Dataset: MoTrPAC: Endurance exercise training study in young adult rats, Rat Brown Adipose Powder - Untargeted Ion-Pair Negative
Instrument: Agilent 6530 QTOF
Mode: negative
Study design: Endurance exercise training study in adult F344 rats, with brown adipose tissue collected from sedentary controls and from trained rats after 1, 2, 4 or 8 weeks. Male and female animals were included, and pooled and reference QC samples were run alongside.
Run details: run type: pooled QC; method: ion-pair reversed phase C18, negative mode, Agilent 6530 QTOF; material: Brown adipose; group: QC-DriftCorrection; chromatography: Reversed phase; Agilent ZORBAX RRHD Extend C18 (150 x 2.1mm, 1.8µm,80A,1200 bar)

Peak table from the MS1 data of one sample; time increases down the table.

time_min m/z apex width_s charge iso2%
0.20 574.956 3.3e3 7 - -
0.27 638.972 2.5e3 10 - -
0.30 119.036 3.2e3 6 - -
0.35 574.953 3.2e3 26 - -
0.43 512.931 2.4e3 38 - -
0.48 638.966 2.9e3 9 - -
0.48 634.929 2.5e3 42 - -
0.50 528.903 2.2e3 35 - -
0.52 616.928 3.3e3 27 - -
0.55 640.952 2.3e3 46 1 -
0.58 347.012 2.3e3 37 - -
0.63 536.918 2.7e3 21 - -
0.63 514.950 2.1e3 19 - -
0.67 698.943 2.2e3 20 - -
0.75 638.971 2.4e3 10 - -
0.77 370.916 2.2e3 37 - -
0.83 554.884 2.1e3 23 - -
0.88 1037.930 2.1e3 30 - -
0.91 116.929 1.1e4 22 - -
0.91 492.951 2.6e3 34 - -
0.93 680.955 2.2e3 7 - -
0.96 216.854 2.7e3 10 - -
1.00 602.988 6.0e3 7 - -
1.01 1130.958 5.3e3 8 - -
1.01 1148.924 4.5e3 5 - -
1.03 644.018 9.8e3 7 - -
1.05 772.947 8.3e3 5 - -
1.05 839.981 8.0e3 4 - -
1.05 1116.950 7.4e3 5 - -
1.05 1036.942 5.8e3 4 - -
1.05 1019.969 5.3e3 4 - -
1.05 495.982 4.6e3 4 - -
1.05 586.009 4.6e3 4 - -
1.05 1101.974 4.5e3 5 - -
1.05 503.998 4.0e3 10 - -
1.06 1034.947 8.4e3 5 - -
1.06 676.966 6.7e3 4 - -
1.08 1142.955 5.1e3 4 - -
1.08 592.961 4.7e3 4 - -
1.10 781.969 1.0e4 7 - -
1.10 1089.936 6.6e3 8 - -
1.10 1180.964 5.1e3 7 - -
1.10 1171.957 5.0e3 8 - -
1.10 1016.937 4.9e3 5 - -
1.10 1197.958 3.6e3 7 - -
1.11 1157.031 7.9e3 7 - -
1.11 1140.056 5.9e3 5 - -
1.11 901.008 5.5e3 5 - -
1.11 819.001 4.7e3 5 - -
1.18 154.063 1.1e4 5 - -
1.18 299.006 4.2e3 5 - -
1.21 74.025 3.8e3 3 - -
1.21 268.104 3.4e3 4 - -
1.23 127.052 4.6e3 3 - -
1.23 286.978 3.5e3 5 - -
1.25 750.197 6.8e3 3 - -
1.25 875.212 5.6e3 4 - -
1.25 1000.227 4.2e3 4 - -
1.25 537.005 2.4e3 4 - -
1.26 714.107 8.7e3 4 - -
1.26 1187.633 7.2e3 3 - -
1.26 1124.629 5.1e3 4 - -
1.26 971.208 4.9e3 4 - -
1.26 846.193 3.3e3 4 - -
1.26 503.047 3.0e3 4 - -
1.26 521.034 3.0e3 5 - -
1.26 716.104 2.5e3 4 - -
1.28 616.130 1.0e4 4 - -
1.28 299.103 4.2e3 4 - -
1.28 111.948 3.0e3 7 - -
1.30 720.161 5.1e3 4 - -
1.30 339.063 3.9e3 7 - -
1.30 595.146 3.6e3 3 - -
1.30 394.104 3.0e3 4 - -
1.30 89.025 2.9e3 13 - -
1.30 81.955 2.7e3 7 - -
1.30 666.210 2.5e3 4 - -
1.31 768.259 1.1e4 4 - -
1.31 642.230 8.0e3 4 - -
1.31 304.071 4.1e3 7 - -
1.31 131.082 3.1e3 6 - -
1.31 527.086 2.4e3 4 - -
1.33 466.125 8.2e3 8 1 -
1.33 118.052 7.4e3 6 - -
1.33 708.222 6.2e3 3 - -
1.33 166.030 4.6e3 4 - -
1.33 174.089 4.4e3 5 - -
1.33 291.044 3.8e3 4 - -
1.33 839.292 3.8e3 3 - -
1.33 845.344 3.7e3 3 - -
1.33 298.114 3.1e3 5 - -
1.33 664.213 2.5e3 4 - -
1.33 533.143 2.5e3 4 - -
1.35 327.125 6.8e3 4 - -
1.35 1045.009 4.7e3 5 - -
1.35 277.059 4.3e3 5 - -
1.35 426.132 3.9e3 4 - -
1.35 334.081 3.3e3 5 - -
1.35 345.099 2.5e3 4 - -
1.36 283.114 7.0e3 5 - -
1.36 472.179 4.5e3 5 - -
1.36 189.089 3.4e3 5 - -
1.36 796.284 2.4e3 4 - -
1.38 98.008 8.0e3 4 - -
1.38 542.217 6.6e3 3 - -
1.38 114.057 4.6e3 5 - -
1.38 271.106 4.6e3 5 - -
1.38 169.009 4.5e3 4 - -
1.38 341.110 2.6e3 4 - -
1.40 59.015 7.1e3 12 - -
1.40 313.129 6.3e3 4 - -
1.40 307.074 5.0e3 5 - -
1.40 303.132 2.9e3 5 - -
1.40 637.215 2.3e3 5 - -
1.40 368.159 2.2e3 4 - -
1.41 168.044 7.4e3 15 - -
1.41 552.168 7.3e3 4 - -
1.41 506.144 3.6e3 5 - -
1.41 579.194 3.3e3 4 - -
1.41 269.123 3.2e3 6 - -
1.41 425.147 2.9e3 4 - -
1.41 267.111 2.6e3 5 - -
1.41 333.122 2.6e3 4 - -
1.41 689.211 2.3e3 4 - -
1.43 281.031 1.0e4 5 - -
1.43 464.098 1.0e4 5 1 -
1.43 299.138 9.6e3 7 - -
1.43 605.116 6.8e3 5 - -
1.43 121.089 6.0e3 7 - -
1.43 406.149 5.3e3 5 - -
1.43 383.098 5.1e3 4 - -
1.43 314.028 5.0e3 16 - -
1.43 243.062 4.9e3 7 - -
1.43 359.158 4.6e3 4 - -
1.43 349.092 4.6e3 8 - -
1.43 647.164 4.2e3 14 - -
1.43 112.988 4.1e3 8 - -
1.43 486.078 3.8e3 16 - -
1.43 103.041 2.8e3 6 - -
1.43 211.002 2.7e3 7 - -
1.43 431.095 2.6e3 10 - -
1.43 287.008 2.5e3 20 - -
1.43 432.089 2.2e3 9 - -
1.43 111.009 2.2e3 8 - -
1.43 951.178 2.1e3 4 - -
1.43 758.167 2.1e3 5 - -
1.45 331.119 4.7e3 9 - -
1.45 296.135 4.7e3 10 - -
1.45 99.009 4.1e3 9 - -
1.45 214.182 3.7e3 11 - -
1.45 611.145 3.6e3 8 1 -
1.45 412.119 3.6e3 8 - -
1.45 418.136 3.1e3 8 1 -
1.45 361.077 3.0e3 10 - -
1.45 232.013 2.7e3 11 - -
1.45 351.095 2.6e3 5 - -
1.45 436.059 2.5e3 10 - -
1.45 494.120 2.3e3 10 - -
1.45 320.075 2.2e3 18 - -
1.45 649.084 2.2e3 5 - -
1.45 354.109 2.1e3 7 - -
1.46 279.073 1.1e4 10 1 -
1.46 198.075 7.7e3 10 - -
1.46 173.010 7.4e3 10 - -
1.46 226.084 4.0e3 6 - -
1.46 239.115 3.8e3 13 - -
1.46 129.020 3.6e3 12 - -
1.46 142.999 3.4e3 13 - -
1.46 388.177 3.0e3 5 - -
1.46 289.071 2.4e3 8 - -
1.46 434.100 2.2e3 9 - -
1.48 355.060 4.1e3 9 - -
1.48 260.150 3.0e3 6 - -
1.48 130.944 2.8e3 10 - -
1.48 343.162 2.7e3 6 - -
1.50 274.061 6.9e3 11 1 -
1.50 356.065 3.7e3 10 - -
1.50 374.036 3.4e3 11 - -
1.50 413.126 3.1e3 8 - -
1.50 377.043 2.8e3 10 - -
1.50 294.029 2.2e3 10 - -
1.51 292.034 4.2e3 11 - -
1.51 313.011 2.8e3 10 - -
1.51 442.073 2.3e3 11 - -
1.51 669.144 2.2e3 12 - -
1.51 452.071 2.1e3 11 - -
1.55 649.079 2.6e3 12 - -
1.56 810.162 2.8e3 14 - -
1.58 627.097 4.2e3 15 - -
1.58 643.066 3.0e3 14 - -
1.58 324.082 2.6e3 7 - -
1.58 784.086 2.1e3 14 - -
1.60 909.135 2.9e3 8 - -
1.60 318.986 2.9e3 18 - -
1.60 481.986 2.5e3 10 - -
1.60 790.099 2.4e3 16 1 -
1.61 222.015 4.6e3 18 - -
1.61 466.014 4.4e3 9 - -
1.61 378.999 3.6e3 11 1 -
1.61 607.031 3.4e3 10 - -
1.61 768.115 3.3e3 15 - -
1.61 931.116 2.4e3 9 - -
1.61 601.019 2.4e3 8 - -
1.63 444.032 7.9e3 8 - -
1.63 239.938 3.4e3 7 - -
1.63 460.002 3.4e3 12 - -
1.63 255.953 3.3e3 10 - -
1.63 623.001 3.0e3 8 - -
1.63 585.051 2.7e3 7 - -
1.63 385.015 2.4e3 14 - -
1.65 383.097 4.6e3 6 - -
1.65 474.139 2.4e3 6 - -
1.65 477.972 2.1e3 13 - -
1.66 400.982 4.1e3 14 - -
1.66 337.955 2.8e3 10 - -
1.66 274.021 2.1e3 9 - -
1.68 319.984 6.7e3 11 - -
1.68 298.001 3.5e3 14 - -
1.68 419.958 2.9e3 10 - -
1.68 422.967 2.8e3 10 - -
1.68 333.120 2.4e3 6 - -
1.70 401.987 3.7e3 10 - -
1.70 308.966 2.4e3 10 - -
1.71 243.063 4.6e3 8 - -
1.71 269.010 2.7e3 8 - -
1.73 245.032 2.6e3 6 - -
1.75 193.023 2.6e3 7 - -
1.76 311.046 4.9e3 8 - -
1.76 211.002 3.4e3 13 - -
1.76 565.994 2.7e3 15 - -
1.76 409.019 2.7e3 11 - -
1.76 469.033 2.4e3 14 - -
1.76 506.003 2.2e3 13 - -
1.78 481.994 4.4e3 12 - -
1.78 415.032 3.6e3 9 - -
1.78 484.089 3.3e3 7 - -
1.78 491.018 2.9e3 9 - -
1.78 648.095 2.2e3 6 - -
1.80 477.066 8.4e3 7 1 -
1.80 324.007 5.7e3 9 - -
1.80 328.107 5.0e3 8 - -
1.80 559.069 4.9e3 7 1 -
1.80 577.042 4.3e3 6 - -
1.80 476.058 3.4e3 10 - -
1.80 566.095 3.2e3 6 - -
1.80 483.083 3.0e3 7 - -
1.80 263.985 3.0e3 8 - -
1.80 408.005 2.8e3 15 - -
1.80 579.038 2.7e3 9 - -
1.80 659.041 2.6e3 9 1 77
1.80 482.079 2.5e3 7 - -
1.80 287.962 2.3e3 6 - -
1.80 558.061 2.2e3 9 - -
1.80 641.070 2.1e3 8 - -
1.81 395.063 7.3e3 8 - -
1.81 488.012 5.8e3 10 - -
1.81 312.051 4.7e3 9 - -
1.81 495.038 4.5e3 5 - -
1.81 233.022 4.3e3 9 - -
1.81 563.999 4.0e3 10 - -
1.81 401.080 3.9e3 7 - -
1.81 295.041 3.8e3 7 - -
1.81 413.035 3.6e3 8 - -
1.81 653.026 2.4e3 7 - -
1.81 605.982 2.4e3 11 - -
1.81 324.093 2.2e3 6 - -
1.81 523.981 2.2e3 11 - -
1.81 486.012 2.1e3 13 - -
1.83 470.039 8.8e3 11 1 -
1.83 406.010 6.4e3 9 - -
1.83 552.042 5.1e3 10 1 -
1.83 326.002 4.2e3 17 - -
1.83 394.053 3.9e3 9 - -
1.83 490.010 3.6e3 11 - -
1.83 286.105 2.9e3 9 - -
1.83 628.027 2.7e3 11 - -
1.83 571.022 2.5e3 8 - -
1.83 497.034 2.4e3 8 - -
1.83 573.018 2.1e3 11 - -
1.85 570.014 4.0e3 10 - -
1.85 464.021 3.8e3 14 - -
1.85 646.002 3.3e3 10 - -
1.85 483.989 3.0e3 27 - -
1.85 93.047 2.5e3 9 - -
1.85 647.995 2.3e3 14 - -
1.85 512.025 2.3e3 13 - -
1.85 572.014 2.3e3 11 - -
1.86 546.024 4.2e3 10 - -
1.86 394.963 3.0e3 23 - -
1.88 236.972 6.7e3 30 - -
1.88 143.992 4.8e3 19 - -
1.90 392.966 6.8e3 18 - -
1.90 482.984 4.1e3 19 - -
1.90 476.966 3.9e3 19 1 -
1.90 116.972 2.3e3 15 - -
1.90 368.921 2.3e3 17 - -
1.90 232.870 2.1e3 20 - -
1.91 316.980 6.6e3 24 - -
1.91 422.998 4.9e3 17 - -
1.91 300.010 2.2e3 21 - -
1.91 560.986 2.2e3 5 - -
1.91 382.010 2.1e3 8 - -
1.93 398.982 8.5e3 22 - -
1.93 550.891 2.3e3 18 - -
1.95 516.956 4.6e3 18 - -
1.95 656.956 3.3e3 16 - -
1.96 414.974 3.8e3 5 - -
1.96 592.939 3.4e3 17 - -
1.98 340.996 2.8e3 20 - -
1.98 732.939 2.5e3 9 - -
1.98 534.923 2.2e3 16 - -
2.00 539.000 7.3e3 17 - -
2.00 498.982 5.1e3 17 - -
2.00 574.953 4.6e3 19 - -
2.00 510.937 3.8e3 16 1 -
2.00 387.028 3.8e3 28 - -
2.00 598.958 3.2e3 17 - -
2.00 206.010 3.1e3 20 - -
2.00 518.952 2.5e3 17 - -
2.00 658.951 2.4e3 10 - -
2.00 696.984 2.1e3 14 - -
2.01 480.985 9.0e3 21 1 -
2.01 556.972 9.0e3 17 1 52
2.01 580.984 4.5e3 13 - -
2.01 414.978 4.5e3 6 - -
2.01 315.003 3.9e3 11 - -
2.01 434.952 3.9e3 19 - -
2.01 627.019 3.3e3 15 - -
2.01 576.944 3.2e3 19 1 -
2.01 720.973 2.9e3 17 - -
2.01 252.968 2.6e3 11 - -
2.01 654.954 2.6e3 11 - -
2.01 590.940 2.6e3 11 - -
2.01 560.994 2.4e3 11 - -
2.01 674.939 2.4e3 10 - -
2.01 494.944 2.2e3 11 - -
2.01 578.961 2.2e3 10 - -
2.03 474.969 9.0e3 20 - -
2.03 456.996 8.5e3 17 - -
2.03 638.975 6.1e3 17 - -
2.03 545.015 5.9e3 15 - -
2.03 321.020 5.0e3 8 - -
2.03 146.966 4.9e3 15 - -
2.03 250.972 4.8e3 10 - -
2.03 332.976 4.7e3 12 - -
2.03 479.001 4.2e3 8 - -
2.03 492.954 3.9e3 16 1 -
2.03 305.024 3.9e3 24 - -
2.03 572.960 3.5e3 11 - -
2.03 640.973 3.2e3 18 - -
2.03 505.000 3.1e3 20 - -
2.03 296.901 2.7e3 17 - -
2.03 632.957 2.7e3 15 - -
2.03 658.944 2.7e3 18 1 -
2.03 318.976 2.6e3 27 - -
2.03 293.050 2.5e3 6 - -
2.03 450.922 2.4e3 17 - -
2.03 374.927 2.4e3 16 - -
2.03 738.954 2.4e3 18 - -
2.03 408.962 2.3e3 9 - -
2.03 662.983 2.2e3 16 - -
2.03 218.007 2.2e3 27 - -
2.03 210.922 2.2e3 15 - -
2.03 378.904 2.2e3 8 - -
2.03 554.989 2.1e3 7 - -
2.05 135.032 9.8e3 13 - -
2.05 397.005 8.9e3 10 - -
2.05 375.021 7.0e3 10 - -
2.05 416.977 5.9e3 16 - -
2.05 334.974 3.3e3 15 - -
2.05 512.935 3.0e3 16 - -
2.05 616.926 2.5e3 15 - -
2.05 703.004 2.4e3 14 - -
2.05 223.020 2.3e3 26 - -
2.05 552.888 2.3e3 17 - -
2.05 352.950 2.2e3 11 - -
2.05 533.005 2.2e3 10 - -
2.06 1062.020 1.1e4 3 - -
2.06 1155.977 9.3e3 3 - -
2.06 955.971 8.6e3 3 - -
2.06 1035.937 8.5e3 3 - -
2.06 119.036 6.2e3 3 - -
2.06 1045.009 5.3e3 3 - -
2.06 621.002 5.0e3 17 - -
2.06 490.966 4.2e3 11 - -
2.06 293.021 4.1e3 8 - -
2.06 562.988 4.0e3 19 1 59
2.06 532.927 2.9e3 20 1 -
2.06 614.929 2.7e3 16 - -
2.06 233.000 2.7e3 9 - -
2.06 714.956 2.6e3 8 - -
2.06 614.987 2.4e3 16 - -
2.06 410.946 2.3e3 18 - -
2.06 469.029 2.1e3 13 - -
2.08 514.954 2.2e3 15 - -
2.08 639.973 2.2e3 19 - -
2.11 442.042 4.6e3 5 - -
2.11 460.014 3.0e3 5 - -
2.11 524.046 2.6e3 5 - -
2.11 413.001 2.2e3 4 - -
